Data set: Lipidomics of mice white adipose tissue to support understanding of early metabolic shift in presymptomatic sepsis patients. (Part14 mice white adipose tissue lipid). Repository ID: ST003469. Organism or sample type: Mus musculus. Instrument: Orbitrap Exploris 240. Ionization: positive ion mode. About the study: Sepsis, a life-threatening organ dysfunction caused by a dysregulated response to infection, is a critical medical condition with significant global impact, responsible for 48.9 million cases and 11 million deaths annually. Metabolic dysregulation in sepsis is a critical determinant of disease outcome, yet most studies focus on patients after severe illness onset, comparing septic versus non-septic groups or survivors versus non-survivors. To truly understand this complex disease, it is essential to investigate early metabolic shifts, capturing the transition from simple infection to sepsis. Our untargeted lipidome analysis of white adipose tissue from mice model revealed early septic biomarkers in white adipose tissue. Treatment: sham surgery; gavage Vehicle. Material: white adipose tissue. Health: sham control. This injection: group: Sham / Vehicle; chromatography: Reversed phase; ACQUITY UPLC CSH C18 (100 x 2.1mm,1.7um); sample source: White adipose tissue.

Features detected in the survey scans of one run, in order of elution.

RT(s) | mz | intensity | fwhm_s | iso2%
492 | 481.461 | 1.1e6 | 7 | -
492 | 572.437 | 1.1e6 | 15 | -
492 | 769.549 | 7.6e5 | 14 | -
493 | 441.431 | 1.4e6 | 7 | -
493 | 1165.138 | 9.3e5 | 7 | 70
493 | 792.551 | 9.2e5 | 10 | -
493 | 1164.138 | 7.7e5 | 8 | -
493 | 477.430 | 7.2e5 | 13 | -
494 | 423.420 | 3.3e6 | 9 | -
494 | 512.467 | 9.2e5 | 10 | -
495 | 724.528 | 5.0e6 | 9 | 11
495 | 741.195 | 1.2e6 | 8 | -
495 | 742.197 | 9.1e5 | 9 | -
495 | 612.522 | 7.8e5 | 9 | -
496 | 495.441 | 1.5e6 | 7 | -
496 | 776.232 | 3.3e6 | 9 | 61
496 | 770.510 | 1.6e6 | 9 | 16
496 | 435.420 | 1.3e6 | 9 | -
497 | 638.536 | 6.4e6 | 10 | 13
497 | 243.195 | 1.7e6 | 7 | -
497 | 622.504 | 1.7e6 | 9 | -
497 | 341.269 | 1.5e6 | 9 | -
498 | 437.399 | 1.5e6 | 10 | -
498 | 526.449 | 1.1e6 | 7 | -
498 | 524.504 | 9.6e5 | 9 | -
498 | 531.402 | 8.5e5 | 12 | -
498 | 325.237 | 7.5e5 | 7 | -
498 | 1179.898 | 8.8e5 | 7 | 31
499 | 910.218 | 1.9e6 | 7 | -
499 | 911.219 | 1.7e6 | 7 | 58
500 | 700.234 | 2.8e6 | 8 | 44
500 | 512.504 | 1.7e6 | 7 | -
500 | 456.441 | 1.0e6 | 7 | -
500 | 793.595 | 7.8e5 | 12 | -
500 | 461.397 | 3.5e6 | 8 | -
500 | 477.371 | 1.0e6 | 8 | -
501 | 484.472 | 1.6e6 | 9 | -
501 | 498.488 | 9.9e5 | 8 | -
502 | 719.578 | 4.3e6 | 25 | -
502 | 483.441 | 1.8e6 | 8 | -
502 | 531.439 | 8.4e5 | 8 | -
502 | 526.483 | 1.0e6 | 10 | -
502 | 505.423 | 8.7e5 | 8 | -
502 | 507.402 | 7.3e5 | 9 | -
505 | 794.606 | 2.8e6 | 13 | -
505 | 383.352 | 1.6e6 | 9 | -
506 | 796.584 | 5.7e6 | 10 | 15
506 | 606.509 | 1.5e6 | 9 | -
507 | 638.270 | 1.9e6 | 8 | 38
507 | 778.538 | 7.5e5 | 9 | -
508 | 810.601 | 5.2e6 | 11 | 15
508 | 814.559 | 1.6e6 | 9 | 16
508 | 538.483 | 1.3e6 | 9 | -
508 | 521.457 | 1.2e6 | 9 | -
508 | 664.551 | 2.0e6 | 10 | -
508 | 775.548 | 1.3e6 | 9 | 14
509 | 361.274 | 1.5e6 | 7 | -
509 | 562.483 | 1.4e6 | 7 | 10
510 | 648.496 | 2.8e6 | 8 | 9
510 | 463.415 | 1.8e6 | 7 | -
510 | 670.541 | 8.0e5 | 7 | -
510 | 602.478 | 4.2e6 | 9 | 9
510 | 774.543 | 2.7e6 | 9 | -
510 | 607.433 | 9.4e5 | 11 | 10
510 | 627.604 | 8.9e5 | 9 | -
511 | 528.463 | 3.2e6 | 17 | -
511 | 511.436 | 1.7e6 | 9 | -
511 | 311.258 | 1.7e6 | 7 | -
511 | 451.415 | 7.9e5 | 17 | -
511 | 590.479 | 7.3e5 | 14 | 61
512 | 576.496 | 5.6e6 | 9 | 7
512 | 568.494 | 1.5e6 | 9 | -
512 | 534.488 | 1.4e6 | 16 | -
512 | 757.559 | 8.7e5 | 9 | -
513 | 571.434 | 8.9e5 | 8 | -
513 | 680.583 | 1.0e6 | 8 | 24
514 | 612.498 | 6.1e6 | 9 | -
514 | 724.528 | 2.8e6 | 11 | 17
514 | 385.274 | 1.1e6 | 10 | -
514 | 556.494 | 8.7e5 | 16 | -
515 | 633.427 | 1.4e6 | 8 | -
515 | 617.453 | 9.9e5 | 7 | -
515 | 643.491 | 9.7e5 | 13 | 16
515 | 743.578 | 1.3e6 | 26 | -
515 | 694.598 | 8.1e5 | 22 | -
517 | 614.513 | 1.5e6 | 9 | 10
517 | 742.575 | 2.8e6 | 26 | -
517 | 552.499 | 7.2e5 | 18 | -
518 | 722.629 | 1.2e6 | 15 | -
519 | 666.567 | 2.5e6 | 19 | -
519 | 671.522 | 1.2e6 | 24 | -
520 | 716.522 | 6.0e6 | 9 | 12
520 | 954.154 | 2.4e6 | 9 | 88
520 | 299.222 | 2.3e6 | 9 | -
521 | 533.418 | 3.4e6 | 17 | 7
521 | 750.543 | 2.6e6 | 12 | -
521 | 549.392 | 1.3e6 | 17 | 11
521 | 1010.216 | 8.9e5 | 9 | 86
523 | 700.235 | 2.0e6 | 15 | 44
524 | 465.430 | 5.0e6 | 8 | 6
524 | 510.488 | 1.8e6 | 9 | -
524 | 479.446 | 8.8e5 | 9 | -
524 | 680.619 | 7.7e5 | 10 | -
525 | 538.520 | 3.6e6 | 9 | -
525 | 482.457 | 3.1e6 | 9 | -
525 | 487.412 | 1.5e6 | 8 | -
525 | 524.504 | 1.2e6 | 8 | 9
525 | 761.590 | 3.1e6 | 7 | 13
525 | 756.637 | 1.8e6 | 8 | 15
525 | 739.608 | 9.4e5 | 8 | 14
525 | 700.552 | 8.0e5 | 9 | -
526 | 734.569 | 3.3e6 | 11 | 11
527 | 764.603 | 1.0e6 | 15 | 21
527 | 696.494 | 9.9e5 | 9 | -
527 | 766.537 | 1.2e6 | 12 | -
528 | 594.509 | 1.4e6 | 10 | -
529 | 794.606 | 3.4e6 | 14 | 15
529 | 607.578 | 1.7e6 | 9 | 10
529 | 557.418 | 9.6e5 | 10 | -
530 | 534.488 | 2.7e6 | 9 | -
531 | 552.462 | 1.3e6 | 13 | -
531 | 597.449 | 1.1e6 | 8 | -
531 | 620.525 | 8.2e5 | 9 | -
532 | 592.494 | 3.9e6 | 9 | -
533 | 673.423 | 7.6e5 | 11 | 17
533 | 742.538 | 2.5e6 | 13 | 13
533 | 653.455 | 1.1e6 | 7 | 17
535 | 652.494 | 4.8e6 | 9 | 11
535 | 637.481 | 2.4e6 | 8 | 10
535 | 657.450 | 1.0e6 | 10 | -
535 | 1104.170 | 3.2e6 | 10 | 104
535 | 746.509 | 2.4e6 | 10 | -
535 | 1161.233 | 1.2e6 | 10 | 67
535 | 886.632 | 7.7e5 | 9 | -
535 | 730.573 | 7.6e5 | 12 | -
536 | 1448.048 | 2.7e6 | 7 | 54
536 | 1160.232 | 1.0e6 | 11 | -
536 | 778.595 | 9.4e5 | 9 | -
536 | 706.572 | 7.9e5 | 12 | -
537 | 439.415 | 8.0e5 | 7 | -
537 | 578.478 | 7.8e5 | 11 | -
537 | 762.476 | 9.0e5 | 10 | -
539 | 731.607 | 5.9e6 | 9 | 12
539 | 648.520 | 3.8e6 | 8 | -
539 | 744.589 | 3.3e6 | 14 | 9
540 | 927.252 | 1.8e6 | 8 | -
540 | 652.550 | 1.6e6 | 22 | -
540 | 463.415 | 9.0e5 | 11 | -
540 | 657.505 | 8.5e5 | 9 | -
541 | 510.488 | 2.7e6 | 9 | -
541 | 600.497 | 9.3e5 | 8 | -
542 | 465.430 | 5.8e6 | 10 | -
542 | 928.249 | 1.7e6 | 9 | 23
542 | 891.212 | 1.6e6 | 8 | 77
542 | 704.555 | 1.1e6 | 10 | -
542 | 487.412 | 1.9e6 | 9 | -
542 | 1044.203 | 1.5e6 | 14 | -
543 | 714.250 | 7.3e5 | 8 | 53
544 | 588.499 | 1.9e6 | 8 | 10
544 | 517.402 | 1.9e6 | 9 | -
544 | 754.537 | 1.2e6 | 9 | -
544 | 640.493 | 9.8e5 | 15 | -
544 | 557.418 | 8.5e5 | 10 | -
545 | 622.504 | 5.1e6 | 10 | -
545 | 501.428 | 4.6e6 | 9 | 8
545 | 539.523 | 3.2e6 | 9 | -
545 | 627.460 | 1.7e6 | 9 | -
545 | 1046.203 | 1.5e6 | 14 | -
545 | 678.566 | 1.1e6 | 11 | -
545 | 511.491 | 1.1e6 | 9 | -
545 | 792.552 | 8.0e5 | 8 | -
546 | 496.472 | 4.5e6 | 8 | 7
546 | 489.428 | 2.4e6 | 11 | -
546 | 467.446 | 1.9e6 | 18 | -
546 | 742.574 | 1.3e6 | 10 | -
546 | 762.543 | 1.1e6 | 13 | 20
546 | 768.553 | 1.1e6 | 9 | -
546 | 643.434 | 1.0e6 | 10 | -
546 | 702.567 | 9.1e5 | 9 | -
546 | 559.434 | 8.3e5 | 23 | -
546 | 449.435 | 4.4e6 | 12 | -
546 | 756.551 | 3.0e6 | 10 | -
546 | 716.549 | 9.6e5 | 9 | -
547 | 512.504 | 1.9e6 | 6 | -
547 | 522.488 | 1.8e6 | 5 | -
547 | 650.535 | 1.7e6 | 9 | -
547 | 620.525 | 1.4e6 | 9 | -
547 | 772.527 | 9.2e5 | 10 | -
547 | 582.510 | 7.8e5 | 6 | -
548 | 592.494 | 3.1e6 | 11 | -
549 | 450.439 | 1.3e6 | 13 | -
549 | 597.449 | 1.2e6 | 11 | 10
550 | 610.504 | 5.7e6 | 15 | -
552 | 490.427 | 1.8e6 | 10 | -
552 | 840.574 | 1.2e6 | 16 | -
552 | 546.488 | 1.1e6 | 8 | -
552 | 473.399 | 8.7e5 | 8 | -
552 | 518.457 | 7.8e5 | 8 | -
553 | 611.508 | 2.3e6 | 15 | -
553 | 638.537 | 2.1e6 | 14 | -
